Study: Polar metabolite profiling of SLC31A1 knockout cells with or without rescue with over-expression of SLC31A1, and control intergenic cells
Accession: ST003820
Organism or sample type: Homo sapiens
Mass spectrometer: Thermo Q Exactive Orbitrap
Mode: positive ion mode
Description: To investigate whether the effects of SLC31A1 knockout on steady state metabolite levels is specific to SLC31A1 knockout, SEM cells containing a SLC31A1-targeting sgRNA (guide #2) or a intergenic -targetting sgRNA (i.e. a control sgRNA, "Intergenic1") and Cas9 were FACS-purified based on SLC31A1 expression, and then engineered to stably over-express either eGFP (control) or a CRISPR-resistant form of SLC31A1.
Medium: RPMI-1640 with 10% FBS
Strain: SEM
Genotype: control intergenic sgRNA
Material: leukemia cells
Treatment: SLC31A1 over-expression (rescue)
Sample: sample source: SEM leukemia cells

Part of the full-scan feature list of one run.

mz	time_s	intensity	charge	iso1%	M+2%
704.579	353	2.6e5	-	-	-
450.934	353	2.5e5	-	-	-
774.637	353	2.4e5	-	-	-
115.087	353	2.3e5	-	-	-
735.573	353	2.2e5	-	-	-
263.124	353	2.1e5	-	-	-
103.050	353	2.1e5	-	-	-
225.098	353	2.0e5	-	-	-
125.107	353	1.7e5	-	-	-
760.585	355	2.6e6	1	48	-
112.087	355	2.4e6	-	-	-
836.916	355	1.7e6	1	42	29
786.601	355	1.3e6	1	49	-
125.082	355	1.0e6	-	-	-
137.082	355	8.9e5	-	-	-
122.071	355	8.5e5	-	-	-
151.098	355	7.6e5	-	-	-
110.071	355	7.3e5	-	-	-
116.071	355	6.7e5	-	-	-
136.087	355	6.6e5	-	-	-
158.045	355	6.5e5	-	-	-
184.073	355	6.5e5	-	-	-
163.098	355	5.6e5	-	-	-
175.098	355	4.9e5	-	-	-
123.066	355	4.9e5	-	-	-
193.108	355	4.6e5	-	-	-
156.077	355	4.1e5	-	-	-
207.124	355	4.1e5	-	-	-
179.093	355	3.9e5	-	-	-
194.104	355	3.9e5	-	-	-
232.119	355	3.9e5	-	-	-
149.082	355	3.9e5	-	-	-
195.088	355	3.8e5	-	-	-
191.093	355	3.4e5	-	-	-
150.102	355	3.3e5	-	-	-
466.908	355	3.0e5	-	-	-
393.286	355	2.7e5	-	-	-
145.049	355	2.7e5	-	-	-
234.134	355	2.7e5	-	-	-
230.139	355	2.7e5	-	-	-
784.585	355	2.3e5	-	-	-
126.102	355	2.2e5	-	-	-
128.082	355	2.1e5	-	-	-
109.076	355	1.9e5	-	-	-
718.574	355	1.9e5	-	-	-
292.039	355	1.8e5	-	-	-
132.098	356	9.3e5	-	-	-
123.040	356	4.9e5	-	-	-
706.538	356	2.4e5	-	-	-
152.070	356	1.9e5	-	-	-
130.050	358	1.0e6	-	-	-
127.073	358	7.4e5	-	-	-
168.090	358	5.5e5	-	-	-
138.122	358	3.9e5	-	-	-
774.601	358	1.9e5	-	-	-
247.202	358	1.8e5	-	-	-
517.421	358	1.8e5	-	-	-
834.601	358	1.8e5	-	-	-
118.079	359	7.5e5	-	-	-
118.096	359	5.2e5	-	-	-
86.094	359	3.0e5	-	-	-
112.039	359	2.8e5	-	-	-
118.090	361	1.9e6	-	-	-
118.053	361	9.7e5	-	-	-
436.143	361	9.5e5	-	-	-
118.122	361	7.0e5	-	-	-
132.108	361	5.9e5	-	-	-
118.074	361	4.3e5	-	-	-
118.077	361	4.3e5	-	-	-
188.075	361	3.8e5	-	-	-
804.944	361	3.6e5	1	50	-
187.225	361	2.9e5	-	-	-
80.049	361	2.9e5	-	-	-
663.454	361	2.0e5	-	-	-
438.379	361	2.0e5	-	-	-
87.093	361	1.9e5	-	-	-
115.076	361	1.8e5	-	-	-
86.099	362	3.7e5	-	-	-
132.111	362	2.8e5	-	-	-
74.087	362	2.5e5	-	-	-
244.082	362	2.1e5	-	-	-
132.112	362	1.9e5	-	-	-
235.165	364	1.6e6	-	-	-
217.082	364	1.5e6	1	11	-
118.052	364	1.1e6	-	-	-
118.095	364	5.9e5	-	-	-
140.068	364	4.3e5	-	-	-
118.098	364	4.2e5	-	-	-
118.100	364	3.3e5	-	-	-
313.176	364	2.8e5	-	-	-
377.251	364	1.7e5	-	-	-
130.159	366	2.3e6	1	10	-
133.032	366	1.5e6	-	-	-
118.120	366	1.1e6	-	-	-
118.078	366	6.8e5	-	-	-
118.093	366	6.5e5	-	-	-
370.234	366	5.6e5	-	-	-
154.072	366	2.4e5	-	-	-
79.029	366	1.8e5	-	-	-
176.139	366	1.7e5	-	-	-
118.092	367	1.7e6	-	-	-
119.083	367	1.6e6	-	-	-
408.972	367	6.7e5	-	-	-
352.321	367	5.3e5	-	-	-
150.066	367	5.2e5	-	-	-
138.066	367	4.0e5	-	-	-
102.128	369	6.9e5	-	-	-
136.097	369	3.4e5	-	-	-
118.072	369	3.4e5	-	-	-
383.218	369	2.0e5	-	-	-
196.072	370	2.0e5	-	-	-
228.196	372	2.4e6	-	-	-
90.066	372	1.4e6	-	-	-
171.028	372	3.1e5	-	-	-
218.066	372	2.7e5	-	-	-
269.099	372	2.2e5	-	-	-
132.085	372	1.8e5	-	-	-
211.169	372	1.7e5	-	-	-
239.139	374	2.2e6	-	-	-
239.086	374	2.2e6	1	6	-
217.104	374	1.3e6	-	-	-
226.180	374	7.2e5	-	-	-
184.108	374	4.7e5	-	-	-
159.068	374	3.6e5	-	-	-
114.066	374	3.4e5	-	-	-
255.060	374	2.5e5	-	-	-
424.945	374	2.4e5	-	-	-
365.207	374	2.0e5	-	-	-
338.342	374	1.8e5	-	-	-
109.063	375	2.2e6	-	-	-
178.123	375	3.8e5	-	-	-
354.337	375	3.4e5	-	-	-
109.101	375	3.3e5	-	-	-
164.092	377	1.9e6	-	-	-
102.066	377	5.4e5	-	-	-
563.027	377	4.1e5	-	-	-
229.199	377	3.4e5	-	-	-
400.245	377	2.4e5	-	-	-
270.120	377	2.2e5	-	-	-
159.130	377	2.1e5	-	-	-
186.149	377	1.8e5	-	-	-
205.107	377	1.8e5	-	-	-
182.092	378	1.2e6	-	-	-
157.072	378	7.3e5	-	-	-
118.065	378	5.1e5	-	-	-
144.081	378	3.9e5	-	-	-
244.191	378	3.8e5	-	-	-
156.079	378	2.9e5	-	-	-
73.040	378	2.1e5	-	-	-
118.123	380	2.4e6	1	9	-
152.054	380	2.0e6	-	-	-
145.072	380	2.0e6	-	-	-
183.076	380	9.3e5	-	-	-
146.060	380	7.4e5	-	-	-
311.119	380	6.2e5	-	-	-
159.091	380	5.1e5	-	-	-
116.045	380	3.6e5	-	-	-
151.058	380	3.6e5	-	-	-
87.026	380	1.9e5	-	-	-
185.065	382	2.4e6	-	-	-
155.069	382	2.1e6	-	-	-
140.044	382	6.4e5	-	-	-
155.075	382	3.5e5	-	-	-
289.137	382	3.3e5	-	-	-
156.078	382	3.1e5	-	-	-
165.095	382	1.7e5	-	-	-
203.103	383	2.5e6	-	-	-
172.072	383	1.8e6	1	8	-
282.120	383	6.9e5	1	19	-
159.070	383	5.8e5	-	-	-
150.064	383	3.4e5	-	-	-
132.081	383	2.9e5	-	-	-
201.038	383	2.8e5	-	-	-
170.060	383	1.8e5	-	-	-
228.098	385	4.7e5	-	-	-
294.054	385	4.6e5	-	-	-
173.056	385	3.4e5	-	-	-
237.196	385	3.0e5	-	-	-
158.076	385	2.5e5	-	-	-
260.124	385	2.5e5	-	-	-
198.112	385	2.3e5	-	-	-
254.175	385	2.0e5	-	-	-
336.326	385	1.8e5	-	-	-
158.068	386	2.0e6	-	-	-
142.097	386	1.2e6	-	-	-
113.071	386	9.5e5	-	-	-
135.027	386	6.7e5	-	-	-
156.066	386	4.3e5	-	-	-
171.149	386	3.7e5	-	-	-
150.052	386	3.2e5	-	-	-
90.052	386	3.1e5	-	-	-
139.087	386	2.4e5	-	-	-
154.061	388	1.2e6	-	-	-
137.045	388	6.5e5	-	-	-
107.065	388	4.8e5	-	-	-
155.045	388	3.0e5	-	-	-
141.059	388	2.5e5	-	-	-
199.105	388	2.3e5	-	-	-
156.138	388	2.1e5	-	-	-
243.207	388	1.8e5	-	-	-
197.056	388	1.7e5	-	-	-
218.175	389	4.9e5	-	-	-
138.076	389	4.0e5	-	-	-
174.033	389	3.9e5	-	-	-
150.065	389	3.0e5	-	-	-
279.159	389	2.5e5	-	-	-
150.112	391	8.8e5	-	-	-
200.067	391	2.7e5	-	-	-
212.164	391	2.5e5	-	-	-
328.187	391	2.5e5	-	-	-
85.076	391	1.7e5	-	-	-
159.070	393	6.4e5	-	-	-
124.059	393	4.8e5	-	-	-
90.058	393	3.1e5	-	-	-
142.063	394	6.2e5	-	-	-
159.085	394	3.3e5	-	-	-
222.097	394	3.2e5	-	-	-
141.073	394	3.0e5	-	-	-
230.102	394	2.7e5	-	-	-
73.076	396	1.3e6	-	-	-
137.082	396	9.2e5	-	-	-
214.119	396	7.8e5	-	-	-
136.087	396	7.7e5	-	-	-
119.081	396	7.1e5	-	-	-
170.118	396	6.7e5	-	-	-
156.085	396	4.1e5	-	-	-
185.073	396	3.8e5	-	-	-
237.054	396	3.8e5	-	-	-
148.087	396	3.6e5	-	-	-
218.102	396	3.6e5	-	-	-
858.897	396	2.9e5	-	-	-
289.120	396	2.7e5	-	-	-
456.917	396	2.7e5	-	-	-
221.059	396	2.5e5	-	-	-
264.130	396	1.7e5	-	-	-
95.060	397	1.1e6	-	-	-
159.083	397	7.3e5	-	-	-
141.060	397	5.6e5	-	-	-
164.082	397	5.2e5	-	-	-
159.082	397	4.7e5	-	-	-
141.070	397	4.4e5	-	-	-
159.131	397	2.2e5	-	-	-
159.087	397	1.9e5	-	-	-
141.111	397	1.8e5	-	-	-
160.074	399	7.7e5	-	-	-
141.072	399	6.1e5	-	-	-
263.050	399	5.2e5	-	-	-
182.067	399	4.6e5	-	-	-
186.160	401	7.8e5	-	-	-
195.088	401	5.1e5	-	-	-
204.134	401	4.8e5	-	-	-
103.955	401	2.0e5	-	-	-
836.916	402	1.6e6	-	-	-
92.110	402	8.7e5	-	-	-
151.098	402	6.8e5	-	-	-
215.139	402	6.0e5	-	-	-
234.134	402	4.0e5	-	-	-
102.091	402	3.8e5	-	-	-
254.102	402	2.2e5	-	-	-
630.050	402	2.1e5	-	-	-
176.128	402	2.0e5	-	-	-
115.087	402	1.7e5	-	-	-
142.063	404	3.8e5	-	-	-
166.107	404	2.3e5	-	-	-
195.123	404	2.0e5	-	-	-
185.092	405	2.0e6	1	8	-
158.154	405	1.6e6	1	10	-
440.944	405	1.5e6	1	17	-
204.123	405	1.1e6	-	-	-
137.071	405	7.0e5	-	-	-
144.085	405	5.6e5	-	-	-
169.108	405	4.6e5	-	-	-
232.129	405	3.8e5	-	-	-
150.103	405	3.4e5	-	-	-
167.093	405	3.2e5	-	-	-
167.081	405	2.7e5	-	-	-
209.103	405	2.7e5	-	-	-
239.149	405	1.8e5	-	-	-
175.090	407	2.5e5	-	-	-
247.129	407	2.1e5	-	-	-
173.137	407	2.1e5	-	-	-
184.072	409	1.3e6	-	-	-
145.072	409	6.6e5	-	-	-
284.197	409	2.8e5	-	-	-
166.123	409	2.3e5	-	-	-
174.039	409	2.1e5	-	-	-
152.057	410	1.4e6	-	-	-
205.104	410	1.1e6	-	-	-
243.060	410	3.9e5	-	-	-
128.953	410	2.3e5	-	-	-
147.168	410	2.2e5	-	-	-
200.997	410	1.9e5	-	-	-
257.097	412	5.3e5	-	-	-
204.106	412	2.4e5	-	-	-
73.076	413	2.0e6	-	-	-
111.092	413	1.6e6	-	-	-
140.082	413	1.4e6	-	-	-
836.916	413	1.3e6	-	-	-
137.082	413	1.2e6	-	-	-
97.076	413	1.1e6	-	-	-
154.097	413	9.4e5	-	-	-
151.098	413	8.9e5	-	-	-
166.097	413	6.9e5	-	-	-
126.066	413	6.4e5	-	-	-
204.123	413	5.7e5	-	-	-
123.066	413	5.5e5	-	-	-
179.093	413	5.3e5	-	-	-
165.113	413	5.3e5	-	-	-
193.108	413	4.8e5	-	-	-
196.108	413	4.8e5	-	-	-
127.087	413	4.6e5	-	-	-
126.102	413	4.4e5	-	-	-
309.065	413	4.3e5	-	-	-
175.098	413	4.3e5	-	-	-
212.103	413	4.2e5	-	-	-
202.109	413	4.2e5	-	-	-
139.098	413	4.2e5	-	-	-
102.066	413	4.2e5	-	-	-
178.097	413	4.0e5	-	-	-
194.103	413	3.9e5	-	-	-
117.066	413	3.9e5	-	-	-
295.050	413	3.7e5	-	-	-
178.108	413	3.3e5	-	-	-
101.107	413	3.0e5	-	-	-
165.077	413	2.8e5	-	-	-
153.102	413	2.6e5	-	-	-
168.113	413	2.5e5	-	-	-
160.108	413	2.4e5	-	-	-
211.119	413	2.4e5	-	-	-
198.124	413	2.0e5	-	-	-
216.124	413	1.9e5	-	-	-
224.103	413	1.7e5	-	-	-
229.155	415	3.6e5	-	-	-
132.095	415	2.1e5	-	-	-
125.107	415	2.0e5	-	-	-
199.001	417	4.8e5	-	-	-
335.106	417	4.7e5	-	-	-
601.335	417	4.6e5	1	33	-
166.072	417	2.7e5	-	-	-
82.053	417	2.2e5	-	-	-
172.108	418	6.3e5	-	-	-
206.077	418	4.5e5	-	-	-
181.028	418	4.5e5	-	-	-
413.142	418	3.5e5	-	-	-
257.053	418	3.0e5	-	-	-
105.066	418	2.6e5	-	-	-
207.047	418	2.3e5	-	-	-
144.102	418	2.2e5	-	-	-
89.107	418	2.1e5	-	-	-
245.150	418	2.0e5	-	-	-
237.087	418	1.9e5	-	-	-
124.024	418	1.7e5	-	-	-
148.097	420	2.6e6	1	6	-
130.086	420	2.4e6	1	8	-
204.044	420	2.3e6	1	7	-
164.092	420	1.3e6	-	-	-
458.125	420	9.1e5	-	-	-
227.103	420	6.0e5	-	-	-
261.121	420	4.5e5	-	-	-
142.134	420	3.6e5	-	-	-
74.024	420	1.9e5	-	-	-
280.139	420	1.8e5	-	-	-
184.144	420	1.8e5	-	-	-
144.065	421	1.7e6	-	-	-
371.193	421	1.4e6	-	-	-
230.114	421	1.1e6	-	-	-
653.105	421	1.0e6	1	35	-
253.129	421	9.4e5	-	-	-
129.102	421	8.4e5	-	-	-
410.969	421	6.9e5	-	-	-
186.087	421	6.5e5	-	-	-
267.109	421	5.4e5	-	-	-
265.093	421	4.5e5	-	-	-
367.198	421	4.5e5	-	-	-
267.098	421	3.8e5	-	-	-
268.091	421	3.8e5	-	-	-
181.061	421	3.7e5	-	-	-
174.076	421	3.5e5	-	-	-
240.098	421	3.4e5	-	-	-
250.051	421	3.4e5	-	-	-
366.076	421	3.2e5	-	-	-
201.160	421	3.1e5	-	-	-
374.023	421	3.0e5	-	-	-
433.139	421	2.6e5	-	-	-
202.119	421	2.5e5	-	-	-
120.102	421	2.1e5	-	-	-
289.103	421	1.9e5	-	-	-
225.123	421	1.9e5	-	-	-
233.059	421	1.8e5	-	-	-
128.071	421	1.8e5	-	-	-
201.087	423	2.3e6	1	14	-
234.077	423	1.9e6	1	8	-
153.066	423	1.8e6	-	-	-
185.056	423	1.8e6	1	8	-
135.055	423	1.6e6	-	-	-
227.064	423	1.5e6	-	-	-
228.098	423	1.5e6	-	-	-
209.067	423	1.3e6	-	-	-
213.087	423	1.3e6	-	-	-
172.060	423	1.2e6	-	-	-
